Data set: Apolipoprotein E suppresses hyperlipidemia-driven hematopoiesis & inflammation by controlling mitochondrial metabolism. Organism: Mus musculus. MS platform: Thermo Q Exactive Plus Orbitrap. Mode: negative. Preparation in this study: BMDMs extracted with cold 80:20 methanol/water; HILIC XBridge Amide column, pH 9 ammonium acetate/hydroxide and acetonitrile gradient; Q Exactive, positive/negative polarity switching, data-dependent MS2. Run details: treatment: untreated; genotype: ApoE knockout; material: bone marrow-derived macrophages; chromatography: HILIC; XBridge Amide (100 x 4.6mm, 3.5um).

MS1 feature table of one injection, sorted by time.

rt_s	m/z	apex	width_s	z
545	89.0024	6.5e4	12	-
545	89.0285	5.6e4	8	-
545	239.0609	5.5e4	8	-
545	179.0288	5.3e4	12	-
545	201.1498	4.6e4	7	-
545	239.1771	3.9e4	7	-
545	118.9877	3.7e4	9	-
547	105.0193	7.5e5	13	-
547	359.1200	5.6e5	12	-
547	69.0095	4.4e5	97	-
547	173.0820	4.2e5	12	-
547	125.0245	4.2e5	18	-
547	187.0612	3.2e5	10	-
547	225.0617	3.1e5	10	-
547	285.0829	2.8e5	7	-
547	95.0139	2.1e5	17	-
547	107.0350	1.3e5	20	-
547	205.0528	9.7e4	7	-
547	231.1237	7.9e4	8	-
547	173.0571	7.8e4	8	-
547	197.0221	7.6e4	12	-
547	116.9344	3.7e4	12	-
549	290.0882	7.3e5	8	-
549	367.1058	5.7e5	5	-
549	308.0989	5.6e5	8	1
549	304.0710	4.5e5	7	-
549	255.0722	3.0e5	7	-
549	181.0289	2.8e5	5	-
549	102.0277	2.6e5	15	-
549	242.0519	2.3e5	7	-
549	132.0303	2.1e5	5	-
549	123.9021	2.0e5	10	-
549	282.1197	1.7e5	5	-
549	281.0699	1.5e5	14	-
549	179.1213	1.2e5	12	-
549	125.0181	9.3e4	8	-
549	263.0594	8.6e4	15	-
549	179.1442	8.4e4	10	-
549	72.9932	7.9e4	14	-
549	89.0475	7.4e4	15	-
549	310.1511	6.8e4	10	-
549	301.0699	6.5e4	8	-
549	81.0349	6.5e4	10	-
549	118.0412	5.5e4	8	-
549	132.0668	4.8e4	8	-
549	517.0341	4.3e4	8	-
549	186.0772	4.2e4	8	-
550	92.0346	3.0e5	27	-
550	419.0580	2.4e5	10	-
550	102.0560	1.9e5	13	-
550	418.9748	1.4e5	5	-
550	119.0308	1.1e5	18	-
550	99.0451	1.1e5	12	-
550	232.9791	9.5e4	10	-
550	229.1081	7.9e4	7	-
550	111.0089	3.9e4	15	-
552	221.0668	8.6e5	18	-
552	126.9050	6.6e5	7	-
552	221.0308	3.7e5	12	-
552	201.0379	2.9e5	12	-
552	267.0905	2.7e5	37	-
552	206.0105	2.6e5	15	-
552	283.0287	2.6e5	28	-
552	238.0932	1.9e5	23	-
552	60.0178	1.4e5	17	-
554	261.0591	8.4e5	10	-
554	299.0064	4.1e5	12	-
554	153.0172	2.8e5	12	-
554	141.0754	1.8e5	8	-
555	209.0796	4.1e5	8	-
555	198.0750	4.0e5	36	-
555	291.0826	2.4e5	7	-
555	463.0126	2.1e5	16	-
555	365.0321	1.9e5	28	-
555	278.1248	1.7e5	8	-
555	569.0069	1.0e5	8	-
557	200.9728	5.7e5	33	-
557	140.9801	3.9e5	21	-
557	140.2397	3.8e5	10	-
557	92.9280	2.5e5	20	-
557	197.0488	1.8e5	20	-
559	140.9960	6.4e5	25	-
559	381.0096	2.7e5	15	-
559	373.0862	2.0e5	8	-
559	545.0151	1.4e5	16	-
559	60.0198	1.0e5	20	-
560	373.0112	1.1e6	33	-
560	610.9923	4.7e5	29	-
560	212.0904	3.0e5	47	-
560	335.0342	2.6e5	26	-
560	256.2364	2.5e5	15	-
560	232.9788	2.4e5	13	-
560	447.0347	2.4e5	20	-
560	143.9916	2.0e5	13	-
560	180.0416	1.6e5	22	-
562	690.9989	5.8e5	33	-
562	222.9284	4.2e5	13	-
562	304.8772	3.8e5	16	-
562	253.0308	3.2e5	20	-
562	386.8169	2.4e5	13	-
562	223.1425	2.4e5	60	-
562	141.8023	1.7e5	11	-
564	70.3401	1.0e6	10	-
564	446.9820	8.0e5	29	-
564	305.2190	2.6e5	29	-
564	417.0374	1.9e5	10	-
564	303.9280	1.9e5	7	-
565	209.0044	8.6e5	52	-
565	141.0308	4.1e5	21	-
565	140.9924	4.0e5	21	-
565	222.3354	2.0e5	15	-
565	88.5626	1.6e5	62	-
567	127.9965	1.1e6	129	-
567	879.5533	6.3e5	26	-
567	141.0012	5.7e5	20	-
567	141.0530	3.9e5	42	-
567	445.9887	3.3e5	28	-
567	619.0231	3.1e5	38	-
567	773.0025	2.5e5	33	-
568	674.0418	1.0e6	23	-
568	608.9921	1.0e6	31	-
568	141.0293	9.5e5	15	-
568	223.0347	6.5e5	126	3
568	455.0142	6.5e5	46	-
568	135.0453	4.9e5	24	-
568	537.0165	4.9e5	44	-
568	632.9845	2.8e5	24	-
568	387.8199	2.4e5	119	-
568	388.6035	1.9e5	11	-
568	662.0154	1.6e5	13	-
570	838.5528	1.0e6	39	-
570	387.0602	4.9e5	122	-
570	141.1391	3.5e5	41	-
570	222.6717	2.3e5	20	-
570	469.3064	2.0e5	37	-
570	209.9996	1.9e5	18	-
570	386.2308	1.8e5	13	-
570	304.4737	1.8e5	15	-
570	137.7604	1.5e5	44	-
570	70.4507	1.3e5	24	-
572	715.5447	7.8e5	31	-
572	528.9846	5.5e5	33	-
572	469.0575	4.4e5	88	-
572	468.9856	2.9e5	26	-
572	222.9831	2.7e5	29	-
572	304.9648	2.5e5	20	-
572	744.5214	2.5e5	18	-
572	305.0853	2.3e5	24	-
572	180.0881	1.9e5	13	-
573	141.0277	9.7e5	23	-
573	469.0646	7.7e5	121	-
573	167.0211	5.9e5	7	-
573	222.9313	4.5e5	36	-
573	304.8813	4.3e5	42	-
573	304.9947	3.4e5	31	-
573	155.0325	2.8e5	28	-
573	386.9859	2.6e5	29	-
573	70.4516	2.0e5	29	-
573	304.8261	1.8e5	21	-
573	79.5625	1.5e5	15	-
575	797.5490	8.7e5	68	-
575	880.0551	8.4e5	23	-
575	70.3391	7.5e5	23	-
575	79.4522	6.0e5	28	-
575	96.7584	4.5e5	122	-
575	211.0825	3.7e5	11	-
575	144.0246	3.5e5	127	-
575	140.8946	3.5e5	15	-
575	223.0379	3.0e5	119	-
575	387.0671	2.7e5	21	-
575	223.1397	2.7e5	26	-
575	222.3326	2.2e5	54	-
575	88.5638	1.9e5	60	-
577	468.9950	7.8e5	121	-
577	245.0431	6.4e5	8	-
577	304.9998	6.2e5	126	-
577	79.4508	3.5e5	46	-
577	117.2596	3.0e5	122	-
577	121.0316	2.7e5	36	-
577	785.5238	2.4e5	51	-
577	99.0062	1.6e5	10	-
578	731.0164	1.0e6	57	-
578	140.9697	7.3e5	10	-
578	554.0420	4.7e5	29	-
578	651.0133	2.1e5	47	-
578	387.1147	1.9e5	20	-
578	468.7556	1.8e5	68	-
578	62.1870	1.2e5	13	-
580	173.0821	8.3e5	8	-
580	390.0343	5.0e5	122	-
580	867.0264	4.2e5	26	-
580	551.0760	4.1e5	117	-
580	846.0391	4.0e5	10	-
580	195.0640	3.6e5	7	-
580	718.0514	2.9e5	24	-
580	304.8307	2.9e5	54	-
580	222.8988	2.8e5	62	-
580	463.0121	2.3e5	11	-
580	223.0585	2.3e5	26	-
580	61.3389	1.9e5	28	-
